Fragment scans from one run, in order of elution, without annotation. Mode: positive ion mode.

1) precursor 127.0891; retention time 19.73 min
| m/z | rel. int. |
|---|---|
| 70.051 | 144 |
| 70.953 | 55 |
| 82.112 | 356 |
| 98.105 | 63 |
| 99.116 | 999 |

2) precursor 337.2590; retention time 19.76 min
| m/z | rel. int. |
|---|---|
| 187.121 | 59 |
| 209.124 | 155 |
| 223.169 | 62 |
| 225.168 | 49 |
| 227.140 | 186 |
| 255.124 | 39 |
| 295.216 | 54 |
| 309.272 | 97 |
| 319.242 | 999 |
| 320.187 | 102 |

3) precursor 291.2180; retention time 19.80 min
| m/z | rel. int. |
|---|---|
| 187.199 | 213 |
| 201.161 | 80 |
| 203.202 | 100 |
| 205.220 | 96 |
| 217.172 | 83 |
| 235.183 | 161 |
| 255.252 | 301 |
| 263.047 | 187 |
| 272.320 | 81 |
| 273.248 | 999 |

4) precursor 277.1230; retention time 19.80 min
| m/z | rel. int. |
|---|---|
| 137.061 | 37 |
| 193.128 | 55 |
| 203.150 | 120 |
| 221.112 | 629 |
| 231.200 | 57 |
| 249.181 | 999 |
| 259.149 | 275 |

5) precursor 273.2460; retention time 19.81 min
| m/z | rel. int. |
|---|---|
| 173.078 | 94 |
| 175.127 | 179 |
| 187.130 | 753 |
| 199.153 | 171 |
| 201.160 | 155 |
| 213.221 | 128 |
| 215.160 | 124 |
| 245.222 | 117 |
| 255.208 | 999 |
| 256.143 | 145 |

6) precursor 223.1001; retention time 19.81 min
| m/z | rel. int. |
|---|---|
| 121.004 | 950 |
| 167.078 | 335 |
| 178.135 | 853 |
| 179.115 | 290 |
| 194.050 | 999 |
| 195.094 | 175 |
| 204.212 | 447 |
| 205.074 | 142 |
| 207.057 | 106 |
| 217.085 | 108 |

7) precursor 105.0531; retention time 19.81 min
| m/z | rel. int. |
|---|---|
| 76.940 | 999 |
| 77.824 | 89 |

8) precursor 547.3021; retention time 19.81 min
| m/z | rel. int. |
|---|---|
| 322.328 | 129 |
| 375.176 | 200 |
| 435.233 | 218 |
| 501.323 | 105 |
| 503.251 | 198 |
| 510.358 | 106 |
| 520.216 | 142 |
| 528.332 | 459 |
| 529.287 | 999 |
| 530.200 | 607 |

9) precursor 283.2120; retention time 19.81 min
| m/z | rel. int. |
|---|---|
| 199.155 | 438 |
| 201.235 | 595 |
| 213.147 | 518 |
| 227.151 | 843 |
| 239.095 | 999 |
| 240.124 | 408 |
| 241.153 | 859 |
| 255.149 | 936 |
| 265.172 | 704 |
| 266.120 | 456 |

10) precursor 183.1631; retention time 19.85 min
| m/z | rel. int. |
|---|---|
| 70.020 | 62 |
| 127.109 | 145 |
| 138.117 | 979 |
| 139.104 | 71 |
| 155.169 | 999 |
| 156.044 | 61 |

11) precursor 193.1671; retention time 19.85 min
| m/z | rel. int. |
|---|---|
| 70.017 | 275 |
| 105.090 | 286 |
| 107.109 | 212 |
| 151.024 | 113 |
| 151.958 | 132 |
| 165.109 | 346 |
| 166.137 | 245 |
| 175.173 | 999 |
| 176.016 | 94 |
| 179.069 | 94 |

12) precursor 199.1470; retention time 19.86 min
| m/z | rel. int. |
|---|---|
| 67.971 | 36 |
| 86.100 | 999 |
| 128.083 | 33 |
| 136.146 | 619 |
| 143.089 | 183 |
| 153.164 | 554 |
| 154.133 | 270 |
| 171.132 | 250 |
| 172.109 | 58 |
| 181.224 | 187 |

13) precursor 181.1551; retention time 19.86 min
| m/z | rel. int. |
|---|---|
| 68.034 | 49 |
| 86.097 | 520 |
| 113.030 | 115 |
| 136.166 | 107 |
| 153.080 | 999 |
| 154.086 | 61 |

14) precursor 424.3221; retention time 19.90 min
| m/z | rel. int. |
|---|---|
| 215.075 | 205 |
| 279.185 | 183 |
| 338.277 | 330 |
| 354.201 | 177 |
| 368.280 | 185 |
| 378.168 | 174 |
| 396.309 | 210 |
| 397.242 | 183 |
| 406.358 | 999 |
| 407.359 | 399 |

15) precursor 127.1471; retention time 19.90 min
| m/z | rel. int. |
|---|---|
| 69.981 | 152 |
| 70.973 | 73 |
| 82.027 | 420 |
| 98.113 | 50 |
| 99.096 | 999 |
| 100.015 | 46 |

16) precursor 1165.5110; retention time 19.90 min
| m/z | rel. int. |
|---|---|
| 488.248 | 205 |
| 565.272 | 327 |
| 573.270 | 374 |
| 601.301 | 999 |
| 882.460 | 436 |
| 883.387 | 175 |
| 995.474 | 531 |
| 996.562 | 296 |
| 1052.404 | 779 |
| 1053.372 | 328 |

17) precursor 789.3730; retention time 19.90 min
| m/z | rel. int. |
|---|---|
| 488.216 | 56 |
| 489.140 | 37 |
| 556.265 | 35 |
| 573.300 | 277 |
| 574.326 | 119 |
| 583.250 | 63 |
| 601.320 | 999 |
| 602.407 | 213 |

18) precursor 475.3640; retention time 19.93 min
| m/z | rel. int. |
|---|---|
| 183.156 | 43 |
| 269.220 | 46 |
| 353.201 | 59 |
| 371.205 | 88 |
| 389.260 | 83 |
| 421.382 | 201 |
| 439.334 | 677 |
| 440.313 | 129 |
| 457.357 | 999 |
| 458.362 | 169 |

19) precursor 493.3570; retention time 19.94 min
| m/z | rel. int. |
|---|---|
| 421.310 | 38 |
| 439.365 | 168 |
| 457.358 | 333 |
| 474.500 | 70 |
| 475.327 | 999 |
| 476.232 | 31 |

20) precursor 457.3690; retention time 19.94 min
| m/z | rel. int. |
|---|---|
| 193.122 | 36 |
| 269.278 | 70 |
| 287.271 | 56 |
| 353.273 | 78 |
| 371.238 | 142 |
| 372.245 | 32 |
| 421.395 | 244 |
| 422.270 | 72 |
| 439.341 | 999 |
| 440.350 | 224 |

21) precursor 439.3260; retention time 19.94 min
| m/z | rel. int. |
|---|---|
| 285.899 | 31 |
| 325.222 | 91 |
| 393.336 | 64 |
| 397.285 | 36 |
| 403.213 | 160 |
| 404.226 | 35 |
| 411.314 | 196 |
| 421.310 | 999 |
| 422.297 | 185 |

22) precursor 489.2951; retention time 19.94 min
| m/z | rel. int. |
|---|---|
| 378.109 | 69 |
| 427.319 | 73 |
| 439.273 | 77 |
| 443.271 | 75 |
| 444.125 | 98 |
| 445.284 | 142 |
| 452.222 | 91 |
| 453.288 | 234 |
| 470.373 | 478 |
| 471.328 | 999 |

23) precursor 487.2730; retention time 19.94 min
| m/z | rel. int. |
|---|---|
| 214.054 | 264 |
| 214.993 | 102 |
| 441.206 | 64 |
| 442.351 | 88 |
| 443.341 | 131 |
| 451.328 | 205 |
| 459.287 | 147 |
| 468.323 | 238 |
| 469.338 | 999 |
| 470.257 | 204 |

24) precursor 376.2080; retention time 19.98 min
| m/z | rel. int. |
|---|---|
| 263.119 | 69 |
| 291.092 | 999 |
| 292.022 | 189 |
| 308.070 | 93 |
| 309.055 | 113 |
| 358.168 | 67 |

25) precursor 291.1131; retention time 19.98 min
| m/z | rel. int. |
|---|---|
| 263.088 | 999 |
| 264.066 | 109 |
| 281.072 | 218 |

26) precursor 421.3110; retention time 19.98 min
| m/z | rel. int. |
|---|---|
| 239.172 | 125 |
| 281.204 | 180 |
| 323.214 | 137 |
| 335.289 | 333 |
| 351.292 | 103 |
| 365.242 | 185 |
| 375.183 | 119 |
| 379.322 | 114 |
| 403.341 | 999 |
| 404.287 | 140 |

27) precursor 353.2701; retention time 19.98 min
| m/z | rel. int. |
|---|---|
| 171.158 | 180 |
| 211.245 | 196 |
| 213.165 | 264 |
| 251.205 | 204 |
| 265.174 | 159 |
| 267.112 | 862 |
| 297.240 | 195 |
| 324.190 | 204 |
| 325.186 | 222 |
| 335.298 | 999 |

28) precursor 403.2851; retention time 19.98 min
| m/z | rel. int. |
|---|---|
| 268.883 | 372 |
| 278.951 | 480 |
| 305.173 | 510 |
| 317.273 | 633 |
| 319.121 | 504 |
| 321.242 | 531 |
| 347.209 | 999 |
| 361.415 | 489 |
| 375.269 | 379 |
| 385.248 | 600 |

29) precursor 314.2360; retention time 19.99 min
| m/z | rel. int. |
|---|---|
| 167.071 | 999 |
| 168.060 | 112 |
| 185.067 | 151 |
| 195.082 | 971 |
| 196.113 | 130 |
| 213.066 | 138 |
| 223.135 | 447 |
| 224.101 | 71 |
| 296.128 | 890 |
| 297.072 | 367 |

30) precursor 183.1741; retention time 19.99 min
| m/z | rel. int. |
|---|---|
| 70.005 | 70 |
| 127.093 | 152 |
| 138.088 | 925 |
| 139.092 | 65 |
| 155.132 | 999 |
| 156.142 | 74 |

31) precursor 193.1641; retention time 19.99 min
| m/z | rel. int. |
|---|---|
| 69.996 | 306 |
| 105.063 | 302 |
| 119.072 | 119 |
| 133.108 | 125 |
| 137.995 | 115 |
| 151.984 | 137 |
| 164.082 | 179 |
| 165.044 | 241 |
| 166.091 | 308 |
| 175.145 | 999 |

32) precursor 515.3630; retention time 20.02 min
| m/z | rel. int. |
|---|---|
| 287.214 | 52 |
| 305.177 | 79 |
| 332.189 | 62 |
| 344.192 | 123 |
| 345.276 | 286 |
| 349.262 | 45 |
| 487.318 | 47 |
| 497.321 | 999 |
| 498.312 | 252 |
| 499.270 | 64 |

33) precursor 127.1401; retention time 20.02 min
| m/z | rel. int. |
|---|---|
| 70.074 | 148 |
| 71.094 | 31 |
| 82.073 | 442 |
| 98.093 | 50 |
| 99.102 | 999 |
| 100.033 | 33 |

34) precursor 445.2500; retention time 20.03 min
| m/z | rel. int. |
|---|---|
| 167.062 | 440 |
| 291.165 | 409 |
| 401.244 | 88 |
| 417.305 | 999 |
| 418.267 | 122 |
| 426.339 | 107 |
| 427.273 | 159 |
| 428.297 | 42 |
| 429.073 | 153 |
| 430.055 | 55 |

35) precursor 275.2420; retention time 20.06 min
| m/z | rel. int. |
|---|---|
| 135.123 | 63 |
| 173.107 | 73 |
| 187.167 | 103 |
| 189.174 | 239 |
| 201.099 | 59 |
| 203.218 | 178 |
| 215.220 | 90 |
| 247.160 | 35 |
| 257.220 | 999 |
| 258.192 | 63 |

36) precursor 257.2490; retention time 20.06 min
| m/z | rel. int. |
|---|---|
| 145.110 | 140 |
| 147.128 | 136 |
| 159.090 | 194 |
| 161.151 | 206 |
| 173.168 | 459 |
| 175.099 | 261 |
| 187.198 | 999 |
| 201.203 | 587 |
| 215.195 | 499 |
| 229.181 | 153 |

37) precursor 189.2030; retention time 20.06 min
| m/z | rel. int. |
|---|---|
| 81.081 | 60 |
| 95.076 | 430 |
| 105.135 | 114 |
| 107.075 | 92 |
| 109.074 | 52 |
| 119.118 | 999 |
| 133.069 | 428 |
| 147.134 | 425 |
| 161.031 | 348 |

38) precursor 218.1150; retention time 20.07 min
| m/z | rel. int. |
|---|---|
| 144.061 | 160 |
| 147.122 | 212 |
| 161.101 | 197 |
| 172.084 | 999 |
| 173.125 | 201 |
| 175.208 | 153 |
| 189.088 | 262 |
| 190.100 | 626 |
| 191.088 | 170 |
| 200.095 | 267 |

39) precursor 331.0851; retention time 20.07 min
| m/z | rel. int. |
|---|---|
| 287.070 | 946 |
| 287.983 | 179 |
| 302.097 | 999 |
| 303.045 | 126 |

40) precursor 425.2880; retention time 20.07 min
| m/z | rel. int. |
|---|---|
| 165.104 | 106 |
| 261.146 | 103 |
| 337.187 | 106 |
| 341.172 | 107 |
| 389.248 | 107 |
| 397.230 | 186 |
| 398.198 | 155 |
| 406.458 | 212 |
| 407.282 | 999 |
| 408.188 | 411 |

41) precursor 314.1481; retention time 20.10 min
| m/z | rel. int. |
|---|---|
| 167.050 | 999 |
| 167.937 | 120 |
| 185.056 | 180 |
| 195.115 | 982 |
| 196.095 | 132 |
| 213.006 | 127 |
| 223.079 | 404 |
| 224.035 | 80 |
| 296.154 | 934 |
| 297.124 | 424 |

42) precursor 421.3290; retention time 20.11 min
| m/z | rel. int. |
|---|---|
| 227.188 | 128 |
| 239.193 | 162 |
| 281.232 | 195 |
| 335.301 | 372 |
| 339.217 | 130 |
| 365.311 | 192 |
| 375.271 | 154 |
| 379.272 | 155 |
| 403.272 | 999 |
| 404.230 | 200 |

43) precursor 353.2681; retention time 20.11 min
| m/z | rel. int. |
|---|---|
| 127.140 | 133 |
| 145.048 | 162 |
| 213.251 | 422 |
| 223.102 | 257 |
| 251.191 | 167 |
| 267.166 | 999 |
| 279.195 | 150 |
| 324.051 | 163 |
| 325.111 | 172 |
| 335.239 | 707 |

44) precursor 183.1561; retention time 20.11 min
| m/z | rel. int. |
|---|---|
| 69.997 | 58 |
| 127.094 | 139 |
| 138.131 | 908 |
| 139.152 | 52 |
| 155.104 | 999 |
| 156.113 | 76 |

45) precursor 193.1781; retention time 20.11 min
| m/z | rel. int. |
|---|---|
| 69.944 | 354 |
| 105.076 | 347 |
| 133.137 | 149 |
| 138.170 | 101 |
| 151.137 | 101 |
| 152.114 | 117 |
| 164.180 | 112 |
| 165.108 | 315 |
| 166.132 | 382 |
| 175.143 | 999 |

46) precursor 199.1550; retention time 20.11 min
| m/z | rel. int. |
|---|---|
| 67.967 | 77 |
| 136.112 | 999 |
| 137.075 | 57 |
| 143.101 | 261 |
| 153.160 | 921 |
| 154.144 | 427 |
| 155.070 | 63 |
| 171.120 | 455 |
| 172.083 | 166 |
| 181.158 | 465 |

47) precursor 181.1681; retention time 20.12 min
| m/z | rel. int. |
|---|---|
| 68.035 | 83 |
| 70.023 | 153 |
| 86.115 | 593 |
| 113.039 | 145 |
| 136.128 | 96 |
| 153.093 | 999 |
| 154.103 | 74 |
| 166.037 | 45 |

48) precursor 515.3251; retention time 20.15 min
| m/z | rel. int. |
|---|---|
| 244.211 | 45 |
| 296.861 | 42 |
| 344.121 | 44 |
| 345.322 | 106 |
| 361.366 | 110 |
| 427.297 | 47 |
| 487.300 | 44 |
| 496.306 | 92 |
| 497.384 | 999 |
| 498.311 | 238 |

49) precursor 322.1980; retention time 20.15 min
| m/z | rel. int. |
|---|---|
| 237.080 | 999 |
| 238.009 | 189 |
| 254.112 | 290 |
| 255.106 | 170 |
| 304.166 | 31 |

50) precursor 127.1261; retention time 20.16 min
| m/z | rel. int. |
|---|---|
| 70.022 | 311 |
| 71.007 | 160 |
| 82.049 | 999 |
| 86.024 | 32 |
| 100.101 | 81 |
| 109.090 | 47 |
| 110.100 | 37 |

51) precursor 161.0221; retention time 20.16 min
| m/z | rel. int. |
|---|---|
| 105.008 | 134 |
| 115.053 | 145 |
| 117.086 | 141 |
| 133.002 | 999 |

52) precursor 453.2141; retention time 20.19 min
| m/z | rel. int. |
|---|---|
| 144.103 | 149 |
| 196.134 | 535 |
| 210.156 | 291 |
| 212.116 | 158 |
| 254.050 | 307 |
| 322.147 | 277 |
| 339.179 | 439 |
| 385.144 | 999 |
| 397.158 | 799 |
| 398.136 | 199 |

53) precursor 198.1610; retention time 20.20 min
| m/z | rel. int. |
|---|---|
| 130.066 | 700 |
| 156.055 | 321 |
| 157.147 | 184 |
| 168.069 | 140 |
| 169.082 | 570 |
| 170.061 | 257 |
| 181.089 | 145 |
| 182.196 | 149 |
| 183.187 | 999 |
| 184.115 | 148 |

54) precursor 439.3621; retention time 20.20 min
| m/z | rel. int. |
|---|---|
| 211.196 | 56 |
| 213.253 | 51 |
| 269.261 | 98 |
| 297.271 | 81 |
| 341.233 | 135 |
| 353.293 | 335 |
| 354.343 | 80 |
| 403.344 | 77 |
| 421.347 | 999 |
| 422.385 | 177 |

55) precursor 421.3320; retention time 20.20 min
| m/z | rel. int. |
|---|---|
| 199.031 | 138 |
| 211.194 | 147 |
| 253.166 | 159 |
| 281.286 | 422 |
| 333.315 | 152 |
| 335.278 | 551 |
| 339.142 | 150 |
| 365.302 | 252 |
| 403.294 | 999 |
| 404.228 | 208 |

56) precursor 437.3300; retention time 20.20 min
| m/z | rel. int. |
|---|---|
| 201.105 | 79 |
| 213.177 | 110 |
| 267.205 | 83 |
| 351.273 | 145 |
| 363.217 | 90 |
| 401.333 | 206 |
| 407.151 | 79 |
| 409.496 | 151 |
| 419.280 | 999 |
| 420.267 | 484 |

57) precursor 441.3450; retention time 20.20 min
| m/z | rel. int. |
|---|---|
| 198.175 | 908 |
| 199.166 | 52 |
| 238.182 | 44 |
| 242.122 | 81 |
| 254.116 | 40 |
| 373.183 | 719 |
| 374.126 | 35 |
| 385.149 | 999 |
| 386.090 | 82 |
| 424.186 | 64 |

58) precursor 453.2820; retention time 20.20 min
| m/z | rel. int. |
|---|---|
| 196.180 | 575 |
| 198.151 | 163 |
| 210.154 | 281 |
| 212.172 | 157 |
| 254.106 | 349 |
| 322.202 | 295 |
| 339.218 | 457 |
| 385.161 | 999 |
| 397.158 | 831 |
| 398.118 | 150 |

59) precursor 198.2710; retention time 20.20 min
| m/z | rel. int. |
|---|---|
| 130.136 | 748 |
| 156.075 | 316 |
| 157.096 | 202 |
| 168.144 | 197 |
| 169.174 | 524 |
| 170.121 | 304 |
| 181.058 | 205 |
| 182.093 | 116 |
| 183.097 | 999 |
| 184.090 | 178 |

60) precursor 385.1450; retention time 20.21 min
| m/z | rel. int. |
|---|---|
| 144.119 | 234 |
| 226.144 | 68 |
| 242.134 | 117 |
| 254.072 | 803 |
| 255.030 | 148 |
| 268.096 | 163 |
| 271.144 | 999 |
| 272.050 | 301 |
| 273.054 | 91 |
| 311.149 | 74 |

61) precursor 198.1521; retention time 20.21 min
| m/z | rel. int. |
|---|---|
| 130.082 | 525 |
| 142.043 | 109 |
| 156.106 | 332 |
| 157.045 | 274 |
| 168.055 | 125 |
| 169.079 | 508 |
| 170.096 | 197 |
| 181.147 | 141 |
| 183.123 | 999 |
| 184.140 | 167 |

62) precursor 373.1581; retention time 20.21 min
| m/z | rel. int. |
|---|---|
| 130.073 | 718 |
| 131.074 | 81 |
| 170.012 | 67 |
| 187.051 | 54 |
| 214.144 | 107 |
| 242.059 | 999 |
| 242.932 | 200 |
| 244.053 | 86 |
| 256.083 | 170 |
| 356.157 | 95 |

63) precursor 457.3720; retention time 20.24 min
| m/z | rel. int. |
|---|---|
| 275.185 | 33 |
| 287.238 | 46 |
| 315.273 | 32 |
| 317.267 | 34 |
| 353.418 | 40 |
| 371.309 | 118 |
| 372.210 | 36 |
| 421.302 | 198 |
| 439.371 | 999 |
| 440.342 | 143 |

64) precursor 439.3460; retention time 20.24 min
| m/z | rel. int. |
|---|---|
| 211.177 | 70 |
| 269.245 | 125 |
| 281.279 | 91 |
| 297.198 | 70 |
| 341.299 | 134 |
| 353.305 | 427 |
| 354.271 | 64 |
| 403.278 | 96 |
| 421.359 | 999 |
| 422.329 | 134 |

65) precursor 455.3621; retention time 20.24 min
| m/z | rel. int. |
|---|---|
| 201.190 | 57 |
| 247.122 | 48 |
| 313.284 | 55 |
| 351.289 | 54 |
| 369.256 | 251 |
| 370.425 | 60 |
| 419.297 | 147 |
| 427.230 | 68 |
| 437.284 | 999 |
| 438.346 | 210 |

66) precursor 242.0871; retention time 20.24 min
| m/z | rel. int. |
|---|---|
| 118.092 | 54 |
| 130.081 | 240 |
| 169.117 | 345 |
| 182.136 | 53 |
| 186.104 | 259 |
| 197.045 | 87 |
| 199.117 | 95 |
| 214.142 | 999 |
| 214.995 | 175 |
| 225.042 | 128 |

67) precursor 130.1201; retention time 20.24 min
| m/z | rel. int. |
|---|---|
| 83.986 | 999 |

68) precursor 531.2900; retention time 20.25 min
| m/z | rel. int. |
|---|---|
| 220.057 | 107 |
| 332.153 | 186 |
| 333.153 | 713 |
| 334.141 | 999 |
| 346.137 | 209 |
| 463.135 | 229 |
| 503.119 | 102 |
| 512.344 | 225 |
| 513.394 | 253 |
| 516.145 | 165 |

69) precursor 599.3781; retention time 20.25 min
| m/z | rel. int. |
|---|---|
| 175.101 | 253 |
| 233.154 | 999 |
| 291.210 | 806 |
| 309.189 | 191 |
| 349.215 | 483 |
| 367.241 | 309 |
| 407.186 | 226 |
| 425.289 | 280 |
| 541.337 | 357 |
| 580.312 | 136 |

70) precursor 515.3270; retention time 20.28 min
| m/z | rel. int. |
|---|---|
| 193.179 | 43 |
| 208.139 | 45 |
| 344.190 | 87 |
| 345.127 | 55 |
| 361.277 | 112 |
| 409.303 | 42 |
| 427.187 | 40 |
| 428.417 | 42 |
| 497.332 | 999 |
| 498.303 | 396 |

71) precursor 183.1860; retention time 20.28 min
| m/z | rel. int. |
|---|---|
| 70.077 | 71 |
| 127.143 | 170 |
| 138.107 | 999 |
| 139.116 | 88 |
| 155.171 | 926 |
| 156.148 | 81 |

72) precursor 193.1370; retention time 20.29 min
| m/z | rel. int. |
|---|---|
| 69.989 | 445 |
| 104.979 | 286 |
| 107.069 | 231 |
| 133.168 | 112 |
| 135.092 | 148 |
| 151.071 | 120 |
| 152.033 | 259 |
| 165.052 | 372 |
| 166.084 | 310 |
| 175.150 | 999 |

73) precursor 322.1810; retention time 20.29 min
| m/z | rel. int. |
|---|---|
| 237.080 | 999 |
| 238.040 | 180 |
| 251.116 | 270 |
| 252.077 | 39 |
| 254.134 | 879 |
| 255.102 | 224 |
| 269.069 | 41 |
| 304.196 | 92 |

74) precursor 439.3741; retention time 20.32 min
| m/z | rel. int. |
|---|---|
| 201.216 | 84 |
| 213.167 | 77 |
| 215.237 | 80 |
| 269.260 | 77 |
| 341.264 | 122 |
| 353.252 | 339 |
| 354.158 | 90 |
| 403.311 | 138 |
| 421.340 | 999 |
| 422.272 | 219 |

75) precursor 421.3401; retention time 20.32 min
| m/z | rel. int. |
|---|---|
| 225.122 | 171 |
| 253.126 | 211 |
| 267.183 | 176 |
| 281.253 | 217 |
| 335.244 | 625 |
| 336.240 | 165 |
| 365.193 | 161 |
| 379.219 | 160 |
| 403.224 | 999 |
| 404.258 | 259 |

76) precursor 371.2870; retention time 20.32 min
| m/z | rel. int. |
|---|---|
| 187.239 | 68 |
| 189.122 | 91 |
| 201.127 | 82 |
| 213.163 | 84 |
| 253.042 | 80 |
| 267.292 | 124 |
| 285.152 | 121 |
| 335.293 | 161 |
| 353.290 | 999 |
| 354.220 | 213 |

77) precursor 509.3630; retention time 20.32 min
| m/z | rel. int. |
|---|---|
| 229.230 | 39 |
| 247.181 | 81 |
| 265.221 | 181 |
| 455.331 | 97 |
| 473.344 | 427 |
| 490.517 | 108 |
| 491.346 | 999 |
| 492.348 | 33 |

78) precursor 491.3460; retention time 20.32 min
| m/z | rel. int. |
|---|---|
| 229.166 | 64 |
| 247.200 | 121 |
| 265.209 | 185 |
| 387.227 | 40 |
| 405.222 | 41 |
| 437.355 | 86 |
| 455.319 | 286 |
| 472.485 | 51 |
| 473.321 | 999 |
| 474.267 | 46 |

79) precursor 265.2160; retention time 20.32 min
| m/z | rel. int. |
|---|---|
| 109.094 | 53 |
| 143.113 | 156 |
| 159.171 | 67 |
| 161.127 | 296 |
| 163.136 | 79 |
| 179.131 | 42 |
| 183.140 | 83 |
| 187.209 | 85 |
| 229.225 | 586 |
| 247.141 | 999 |

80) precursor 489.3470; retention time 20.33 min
| m/z | rel. int. |
|---|---|
| 175.201 | 35 |
| 193.204 | 38 |
| 211.216 | 107 |
| 221.174 | 44 |
| 281.233 | 35 |
| 319.247 | 100 |
| 435.376 | 102 |
| 453.276 | 268 |
| 471.364 | 999 |
| 472.227 | 35 |

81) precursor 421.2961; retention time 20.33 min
| m/z | rel. int. |
|---|---|
| 281.226 | 238 |
| 323.208 | 291 |
| 333.186 | 221 |
| 335.290 | 625 |
| 336.349 | 195 |
| 337.215 | 204 |
| 365.240 | 215 |
| 393.218 | 197 |
| 403.326 | 999 |
| 404.221 | 386 |

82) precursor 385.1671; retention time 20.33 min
| m/z | rel. int. |
|---|---|
| 144.029 | 154 |
| 225.985 | 64 |
| 240.105 | 49 |
| 242.091 | 91 |
| 254.079 | 932 |
| 255.085 | 147 |
| 268.075 | 210 |
| 271.092 | 999 |
| 272.018 | 229 |
| 311.119 | 62 |

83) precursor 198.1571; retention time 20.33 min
| m/z | rel. int. |
|---|---|
| 130.007 | 549 |
| 144.018 | 123 |
| 156.110 | 231 |
| 157.084 | 235 |
| 168.202 | 150 |
| 169.142 | 506 |
| 170.211 | 185 |
| 182.113 | 134 |
| 183.131 | 999 |
| 184.100 | 125 |

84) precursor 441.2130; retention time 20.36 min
| m/z | rel. int. |
|---|---|
| 183.118 | 56 |
| 198.174 | 891 |
| 199.029 | 139 |
| 200.124 | 67 |
| 238.187 | 47 |
| 242.062 | 89 |
| 373.109 | 629 |
| 374.036 | 76 |
| 385.172 | 999 |
| 386.102 | 158 |

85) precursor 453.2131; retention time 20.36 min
| m/z | rel. int. |
|---|---|
| 196.121 | 496 |
| 198.169 | 176 |
| 210.120 | 213 |
| 254.062 | 290 |
| 322.200 | 249 |
| 339.163 | 409 |
| 385.151 | 898 |
| 386.158 | 231 |
| 397.175 | 999 |
| 398.178 | 166 |

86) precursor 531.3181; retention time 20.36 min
| m/z | rel. int. |
|---|---|
| 277.070 | 124 |
| 309.043 | 190 |
| 415.343 | 106 |
| 459.172 | 104 |
| 486.243 | 101 |
| 487.165 | 111 |
| 512.253 | 198 |
| 513.387 | 999 |
| 514.214 | 425 |
| 515.507 | 161 |

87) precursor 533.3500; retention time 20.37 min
| m/z | rel. int. |
|---|---|
| 221.003 | 49 |
| 309.216 | 50 |
| 426.451 | 75 |
| 434.177 | 62 |
| 444.300 | 45 |
| 460.269 | 41 |
| 470.373 | 65 |
| 503.286 | 139 |
| 514.283 | 676 |
| 515.356 | 999 |

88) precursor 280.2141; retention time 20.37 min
| m/z | rel. int. |
|---|---|
| 167.095 | 532 |
| 185.126 | 100 |
| 195.086 | 999 |
| 196.063 | 140 |
| 212.117 | 150 |
| 213.089 | 171 |
| 221.098 | 128 |
| 224.142 | 463 |
| 225.119 | 78 |
| 262.121 | 304 |

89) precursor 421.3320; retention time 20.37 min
| m/z | rel. int. |
|---|---|
| 227.220 | 236 |
| 239.129 | 195 |
| 281.292 | 436 |
| 311.223 | 177 |
| 335.348 | 571 |
| 361.112 | 175 |
| 365.288 | 352 |
| 393.325 | 176 |
| 403.292 | 999 |
| 404.279 | 361 |

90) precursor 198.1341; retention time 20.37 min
| m/z | rel. int. |
|---|---|
| 130.082 | 587 |
| 155.989 | 233 |
| 157.045 | 169 |
| 167.978 | 130 |
| 169.041 | 375 |
| 170.077 | 172 |
| 181.127 | 151 |
| 182.075 | 91 |
| 183.064 | 999 |
| 184.232 | 111 |

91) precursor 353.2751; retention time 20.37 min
| m/z | rel. int. |
|---|---|
| 127.112 | 262 |
| 173.089 | 257 |
| 213.253 | 478 |
| 251.129 | 189 |
| 259.083 | 208 |
| 265.147 | 272 |
| 267.314 | 422 |
| 311.081 | 238 |
| 335.188 | 999 |
| 336.173 | 278 |

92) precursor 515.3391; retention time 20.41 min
| m/z | rel. int. |
|---|---|
| 195.220 | 32 |
| 209.158 | 46 |
| 343.218 | 43 |
| 344.145 | 88 |
| 345.107 | 35 |
| 427.388 | 56 |
| 497.360 | 999 |
| 498.341 | 410 |
| 499.178 | 30 |

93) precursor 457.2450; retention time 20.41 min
| m/z | rel. int. |
|---|---|
| 198.189 | 111 |
| 254.113 | 41 |
| 328.182 | 45 |
| 371.116 | 84 |
| 383.137 | 132 |
| 389.192 | 268 |
| 401.145 | 246 |
| 402.104 | 38 |
| 439.199 | 999 |
| 440.214 | 211 |

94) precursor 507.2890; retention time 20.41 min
| m/z | rel. int. |
|---|---|
| 198.173 | 191 |
| 310.190 | 112 |
| 371.131 | 124 |
| 383.138 | 116 |
| 439.217 | 999 |
| 440.166 | 160 |
| 451.221 | 645 |
| 452.220 | 185 |
| 479.261 | 82 |
| 489.323 | 99 |

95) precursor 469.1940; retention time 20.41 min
| m/z | rel. int. |
|---|---|
| 144.109 | 52 |
| 210.166 | 121 |
| 212.187 | 140 |
| 326.139 | 70 |
| 383.155 | 100 |
| 400.302 | 48 |
| 401.149 | 223 |
| 413.182 | 251 |
| 451.237 | 999 |
| 452.215 | 389 |

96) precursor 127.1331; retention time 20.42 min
| m/z | rel. int. |
|---|---|
| 70.066 | 151 |
| 71.008 | 63 |
| 82.106 | 459 |
| 99.056 | 999 |
| 100.069 | 48 |

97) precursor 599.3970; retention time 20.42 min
| m/z | rel. int. |
|---|---|
| 175.100 | 380 |
| 233.113 | 999 |
| 291.137 | 978 |
| 349.200 | 507 |
| 367.260 | 420 |
| 407.225 | 204 |
| 425.277 | 256 |
| 465.174 | 258 |
| 580.174 | 185 |
| 581.219 | 316 |

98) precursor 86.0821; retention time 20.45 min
| m/z | rel. int. |
|---|---|
| 57.926 | 97 |
| 67.975 | 999 |
| 68.938 | 283 |

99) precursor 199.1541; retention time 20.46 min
| m/z | rel. int. |
|---|---|
| 68.004 | 33 |
| 86.076 | 999 |
| 136.127 | 543 |
| 143.041 | 158 |
| 153.149 | 424 |
| 154.166 | 235 |
| 171.127 | 280 |
| 172.085 | 54 |
| 181.198 | 222 |
| 182.073 | 42 |

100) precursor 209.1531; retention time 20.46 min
| m/z | rel. int. |
|---|---|
| 149.125 | 235 |
| 163.128 | 218 |
| 164.050 | 491 |
| 165.057 | 144 |
| 166.156 | 154 |
| 173.124 | 141 |
| 180.211 | 253 |
| 181.139 | 501 |
| 191.119 | 999 |
| 192.080 | 332 |

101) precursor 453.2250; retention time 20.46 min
| m/z | rel. int. |
|---|---|
| 196.129 | 702 |
| 210.187 | 233 |
| 254.069 | 512 |
| 322.130 | 449 |
| 339.162 | 567 |
| 340.073 | 223 |
| 385.171 | 999 |
| 386.064 | 358 |
| 397.115 | 948 |
| 398.136 | 314 |

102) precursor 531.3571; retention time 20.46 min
| m/z | rel. int. |
|---|---|
| 223.281 | 89 |
| 277.020 | 71 |
| 331.278 | 125 |
| 347.191 | 248 |
| 389.292 | 92 |
| 419.193 | 88 |
| 445.285 | 85 |
| 512.401 | 230 |
| 513.336 | 999 |
| 514.284 | 513 |

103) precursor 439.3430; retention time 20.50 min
| m/z | rel. int. |
|---|---|
| 269.243 | 89 |
| 299.282 | 76 |
| 341.297 | 131 |
| 353.333 | 423 |
| 354.229 | 96 |
| 383.101 | 132 |
| 384.141 | 147 |
| 403.328 | 88 |
| 421.359 | 999 |
| 422.294 | 165 |

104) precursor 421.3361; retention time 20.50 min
| m/z | rel. int. |
|---|---|
| 127.114 | 123 |
| 253.138 | 147 |
| 255.269 | 130 |
| 279.169 | 212 |
| 281.251 | 286 |
| 297.154 | 123 |
| 323.203 | 161 |
| 335.272 | 350 |
| 365.283 | 123 |
| 403.296 | 999 |

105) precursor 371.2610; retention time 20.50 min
| m/z | rel. int. |
|---|---|
| 159.085 | 164 |
| 201.220 | 191 |
| 239.877 | 199 |
| 241.157 | 217 |
| 242.068 | 241 |
| 285.276 | 225 |
| 335.662 | 168 |
| 343.163 | 350 |
| 353.271 | 999 |
| 354.149 | 195 |

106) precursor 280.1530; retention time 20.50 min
| m/z | rel. int. |
|---|---|
| 167.090 | 343 |
| 185.117 | 63 |
| 195.064 | 730 |
| 196.076 | 102 |
| 212.125 | 999 |
| 213.111 | 244 |
| 221.078 | 84 |
| 224.114 | 288 |
| 262.126 | 283 |
| 263.086 | 101 |

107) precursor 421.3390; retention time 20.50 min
| m/z | rel. int. |
|---|---|
| 239.117 | 265 |
| 279.261 | 186 |
| 281.241 | 346 |
| 297.206 | 216 |
| 335.295 | 576 |
| 351.297 | 200 |
| 365.303 | 200 |
| 379.263 | 217 |
| 403.346 | 999 |
| 404.252 | 293 |

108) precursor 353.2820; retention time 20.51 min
| m/z | rel. int. |
|---|---|
| 127.033 | 240 |
| 147.024 | 214 |
| 171.179 | 404 |
| 173.104 | 273 |
| 211.178 | 700 |
| 213.114 | 773 |
| 267.176 | 850 |
| 279.159 | 238 |
| 293.266 | 218 |
| 335.277 | 999 |

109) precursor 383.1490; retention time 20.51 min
| m/z | rel. int. |
|---|---|
| 144.189 | 38 |
| 240.101 | 76 |
| 252.112 | 42 |
| 254.094 | 999 |
| 254.977 | 112 |
| 271.087 | 38 |
| 355.112 | 267 |

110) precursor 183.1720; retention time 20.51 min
| m/z | rel. int. |
|---|---|
| 70.029 | 60 |
| 127.107 | 154 |
| 138.148 | 966 |
| 139.105 | 76 |
| 155.087 | 999 |
| 156.105 | 83 |

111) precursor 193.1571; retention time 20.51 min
| m/z | rel. int. |
|---|---|
| 70.036 | 403 |
| 105.128 | 335 |
| 107.125 | 227 |
| 137.992 | 114 |
| 151.035 | 113 |
| 152.015 | 162 |
| 164.160 | 138 |
| 165.164 | 534 |
| 166.017 | 319 |
| 175.153 | 999 |

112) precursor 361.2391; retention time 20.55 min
| m/z | rel. int. |
|---|---|
| 109.056 | 118 |
| 151.011 | 256 |
| 166.171 | 192 |
| 209.151 | 999 |
| 210.149 | 190 |
| 219.206 | 180 |
| 221.071 | 98 |
| 277.313 | 154 |
| 278.187 | 570 |
| 279.079 | 241 |

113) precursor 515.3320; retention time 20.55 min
| m/z | rel. int. |
|---|---|
| 165.921 | 94 |
| 209.037 | 271 |
| 219.125 | 64 |
| 235.162 | 90 |
| 291.074 | 91 |
| 361.209 | 397 |
| 362.113 | 196 |
| 389.069 | 65 |
| 497.346 | 999 |
| 498.238 | 144 |

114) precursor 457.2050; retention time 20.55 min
| m/z | rel. int. |
|---|---|
| 198.146 | 106 |
| 328.160 | 47 |
| 371.108 | 93 |
| 383.201 | 120 |
| 389.177 | 261 |
| 390.143 | 43 |
| 401.172 | 267 |
| 402.205 | 46 |
| 439.184 | 999 |
| 440.186 | 272 |

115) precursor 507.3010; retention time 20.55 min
| m/z | rel. int. |
|---|---|
| 196.130 | 62 |
| 198.138 | 209 |
| 310.157 | 96 |
| 371.080 | 124 |
| 383.128 | 62 |
| 439.206 | 999 |
| 440.270 | 244 |
| 451.265 | 562 |
| 452.222 | 214 |
| 489.255 | 68 |

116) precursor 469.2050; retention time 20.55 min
| m/z | rel. int. |
|---|---|
| 210.230 | 91 |
| 212.150 | 175 |
| 256.097 | 68 |
| 324.008 | 85 |
| 326.163 | 94 |
| 355.137 | 93 |
| 401.125 | 328 |
| 413.078 | 273 |
| 451.195 | 999 |
| 452.240 | 407 |

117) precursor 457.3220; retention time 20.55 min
| m/z | rel. int. |
|---|---|
| 287.230 | 102 |
| 299.239 | 41 |
| 317.230 | 41 |
| 353.260 | 49 |
| 371.277 | 113 |
| 421.350 | 233 |
| 422.296 | 37 |
| 438.302 | 45 |
| 439.360 | 999 |
| 440.344 | 153 |

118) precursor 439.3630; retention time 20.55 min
| m/z | rel. int. |
|---|---|
| 201.213 | 66 |
| 269.082 | 147 |
| 281.222 | 70 |
| 335.331 | 69 |
| 341.286 | 104 |
| 353.263 | 402 |
| 354.166 | 66 |
| 403.339 | 145 |
| 421.377 | 999 |
| 422.277 | 147 |

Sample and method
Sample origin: Trichophyton erinacei
Instrument: Orbitrap Fusion
Material: culture broth extract
Medium: Sabouraud dextrose broth
Extract: HP-20 resin, acetone eluate
Strain: IMI 101051
Title: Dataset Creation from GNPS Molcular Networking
